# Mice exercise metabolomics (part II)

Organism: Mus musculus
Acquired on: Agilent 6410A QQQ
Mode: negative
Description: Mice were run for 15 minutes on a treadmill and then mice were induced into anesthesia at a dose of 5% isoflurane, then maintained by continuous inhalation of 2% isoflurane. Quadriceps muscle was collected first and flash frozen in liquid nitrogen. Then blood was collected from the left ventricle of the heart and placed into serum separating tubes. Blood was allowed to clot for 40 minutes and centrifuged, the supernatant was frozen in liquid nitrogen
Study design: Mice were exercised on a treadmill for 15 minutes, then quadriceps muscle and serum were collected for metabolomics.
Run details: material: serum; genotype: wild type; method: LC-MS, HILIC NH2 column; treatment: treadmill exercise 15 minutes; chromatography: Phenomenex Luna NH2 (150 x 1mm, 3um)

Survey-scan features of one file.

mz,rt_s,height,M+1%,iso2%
285.102,1013,9.0e2,-,-
175.951,1013,8.5e2,-,-
172.901,1014,2.2e3,-,-
156.930,1014,1.3e3,-,-
640.696,1014,9.6e2,-,-
310.880,1014,8.4e2,-,-
310.819,1014,8.2e2,-,-
1084.797,1015,3.1e3,-,-
1088.063,1016,3.1e3,-,-
1197.073,1016,2.6e3,-,-
1005.271,1016,1.1e3,-,-
1193.736,1016,1.0e3,-,-
444.764,1016,9.5e2,-,-
272.865,1017,1.5e3,-,-
118.953,1017,1.2e3,-,-
288.828,1017,9.4e2,-,-
252.852,1018,1.9e3,-,-
312.883,1019,1.6e3,-,-
306.836,1019,1.3e3,-,-
426.793,1019,1.1e3,-,-
143.108,1019,9.2e2,-,-
288.833,1019,9.1e2,-,-
252.924,1020,2.0e3,-,-
374.847,1020,1.1e3,-,-
1093.518,1020,9.6e2,-,-
292.867,1021,1.5e3,-,-
506.768,1021,1.2e3,-,-
348.832,1021,8.3e2,-,-
291.032,1023,3.4e3,-,-
190.893,1023,1.6e3,-,-
546.725,1023,1.2e3,-,-
156.988,1023,1.0e3,-,-
292.918,1023,9.1e2,-,-
249.031,1023,8.0e2,-,-
722.698,1025,1.3e3,-,-
820.671,1025,9.5e2,-,-
490.776,1025,8.9e2,-,-
472.818,1026,9.2e2,-,-
492.791,1026,8.4e2,-,-
305.047,1028,1.5e3,-,-
